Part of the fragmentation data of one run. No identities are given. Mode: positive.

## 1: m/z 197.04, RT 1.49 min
95.0318 2
97.0585 3
108.9891 2
112.9847 2
124.9009 13
129.0608 2
135.1390 6
136.9152 9
138.0204 6
140.9855 6
150.9005 100
152.0611 3
153.0858 4
154.1276 6
155.0224 12
155.9138 11
161.1109 10
164.8988 4
167.1765 9
169.1226 3
170.0517 2
178.1454 14
179.0324 64
180.1052 11
181.1915 3
184.9634 7
188.2281 27
191.8210 2

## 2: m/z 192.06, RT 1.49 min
71.9252 2
73.8818 2
97.9850 2
109.9640 3
117.9466 14
118.8846 7
122.0537 4
124.0079 4
131.9838 4
136.0893 4
142.0047 3
143.0238 2
145.0363 2
146.0730 4
146.9547 2
147.8911 4
148.9673 6
149.9768 22
150.9420 10
156.0184 6
160.0691 2
160.8762 3
161.9677 4
162.8759 5
164.0236 19
172.9412 4
174.0864 100
174.9192 8
177.0065 2
182.0829 3
182.8614 15

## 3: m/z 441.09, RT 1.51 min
226.7889 12
248.2275 7
279.2746 6
298.1091 8
303.9077 7
304.8490 48
306.1801 6
326.0948 6
329.2276 8
336.1347 6
343.8486 8
351.0376 8
352.1451 8
353.1725 9
358.8554 7
367.9001 8
368.6540 10
380.2372 24
381.1357 9
385.0594 10
393.9916 6
394.9317 54
396.3711 10
397.2219 23
405.2557 23
409.1612 7
411.0649 10
418.0930 19
422.0409 21
423.1998 100
424.1055 15
425.8015 13
430.9963 8
431.5256 53
432.0691 27
433.0233 11

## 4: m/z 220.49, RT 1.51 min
90.8589 39
116.1205 5
122.0559 4
138.0559 10
139.0059 13
143.9191 6
146.0624 6
149.0452 5
150.1483 11
156.0030 5
158.8358 8
160.0940 26
160.9748 18
163.1071 6
164.0909 11
174.0513 17
174.9653 24
176.0013 17
177.0757 10
178.0098 39
178.9542 43
185.0193 5
187.9414 15
189.0221 12
189.7946 13
191.0999 7
192.0430 34
193.1166 18
198.8658 6
199.7906 35
201.9674 100
202.9870 62
204.0110 12
206.0299 7
210.9037 33
211.7723 32

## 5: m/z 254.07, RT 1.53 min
87.9312 100
101.9417 57
112.0735 10
113.9761 11
115.9793 18
129.9924 53
136.9077 5
138.9757 6
141.9668 26
144.0729 9
148.0056 83
157.9907 8
161.9723 59
164.1057 9
170.1894 36
175.9989 8
179.9537 77
190.0606 7
194.1502 7
197.0018 12
208.0132 8
208.9534 7
210.0810 8
211.1039 8
212.0019 11
213.0057 5
218.1409 5
220.0285 6
222.0743 9
226.0866 6
233.0090 5
235.1146 20
236.0158 78
237.0065 17
245.0815 12
245.7190 14

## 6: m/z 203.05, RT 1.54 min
97.0168 3
99.9257 4
105.0838 3
116.0486 3
118.9931 3
124.9093 4
126.0379 4
127.0256 3
128.1726 4
130.0489 2
131.0816 5
134.9885 6
142.0457 3
142.9188 11
143.9512 3
147.1160 3
157.0235 23
158.0962 7
159.0481 5
160.0327 6
161.0521 31
162.0424 7
166.8808 4
170.9879 8
171.9025 7
172.9789 8
173.8726 3
175.0207 38
182.1703 5
185.0090 100
185.9854 13
188.0090 6
188.8991 3
193.8169 23
197.9668 2
203.0510 52

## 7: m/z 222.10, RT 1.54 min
87.9224 24
97.9623 4
101.9605 4
104.9201 3
116.0384 15
130.0082 20
143.9803 3
146.9978 4
147.9916 100
157.9801 3
161.9884 5
164.0923 4
176.0517 3
179.0465 4
180.0104 12
180.9673 3
191.9007 2
193.1020 3
193.9740 5
203.0287 3
204.0932 68
213.1642 6

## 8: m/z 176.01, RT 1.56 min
59.8890 2
86.0220 2
89.0822 4
98.0582 4
101.9821 2
114.1150 4
116.0247 12
117.0401 3
118.1338 4
124.9751 2
129.9489 13
130.9905 3
131.9844 21
132.9661 9
133.9214 9
135.0042 4
139.0835 4
139.9591 8
141.0485 3
144.1046 12
145.0533 5
145.9857 20
147.1022 6
147.9540 18
149.0003 4
154.9506 10
157.1443 5
157.9709 100
159.1321 27
160.8286 5
164.1121 3
166.1426 7
167.0161 19
176.0082 26

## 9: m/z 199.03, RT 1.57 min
68.9386 10
79.0155 6
81.0898 10
83.0670 29
86.1220 4
93.0279 6
95.0277 12
96.9957 24
98.0280 5
100.0118 5
107.0110 11
110.9785 7
114.0219 8
120.9640 14
122.0816 5
124.9717 6
128.1042 5
135.1472 5
136.9573 5
139.0712 9
139.9352 7
153.0437 13
154.0820 6
154.9296 7
156.0995 7
157.0541 10
157.9594 100
163.1287 26
167.1151 6
169.0839 6
171.0983 8
178.0059 5
180.2043 5
181.0114 74
182.0286 20
189.9101 60

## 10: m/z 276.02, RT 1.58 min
142.9405 8
152.0832 7
167.1423 5
171.0681 6
174.1867 13
180.0427 6
185.0648 15
186.0616 8
187.0106 14
200.2444 44
201.0661 7
201.9247 7
203.1589 5
212.1275 6
213.9407 5
215.1548 10
215.9827 15
217.2090 13
229.2164 10
230.0905 23
231.1214 6
232.0508 15
233.1817 9
234.9702 36
239.9892 14
240.9952 6
243.2243 5
244.9309 7
246.0375 20
248.2506 8
252.9140 7
257.1107 61
258.0531 100
258.9933 10
265.9380 9
267.0385 31

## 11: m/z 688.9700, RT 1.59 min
347.1307 34
365.1726 41
494.1127 12
509.2138 35
523.0392 12
526.6046 23
527.2416 57
529.2912 11
538.1129 13
542.2833 12
560.0950 12
569.3152 11
575.1566 13
586.1697 21
588.3985 13
599.2012 38
600.6501 19
602.3197 13
610.1080 16
613.2007 13
614.3515 11
626.7200 15
629.1936 44
631.2976 13
641.5959 16
642.3511 31
643.0620 12
644.1239 12
645.4570 14
648.1821 12
665.9402 25
670.0791 100
670.7657 31
671.2717 87
672.0322 29
679.1989 13

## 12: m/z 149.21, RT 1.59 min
78.9388 6
86.9045 7
87.9833 5
89.0533 4
92.9904 6
101.8693 3
102.9326 11
103.9479 18
105.9721 2
107.0156 22
107.9675 10
110.8784 8
113.0570 3
118.0798 3
119.0571 20
121.0865 21
122.0985 4
126.0866 15
128.9448 5
131.0547 100
132.0617 14
134.1078 3
135.1337 7
140.0412 73

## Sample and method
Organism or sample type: Ircinia campana
Instrument: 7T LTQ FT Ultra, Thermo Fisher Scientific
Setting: near-shore hard bottom reef
Method: reverse phase LC, positive ESI, FT-ICR
Material: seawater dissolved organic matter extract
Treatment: exhalent seawater
Data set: MetaboLights MTBLS281 - GNPS Sponge exhalent seawater contains a unique chemical profile of dissolved organic matter
Tags: Coral reef sea water
Repository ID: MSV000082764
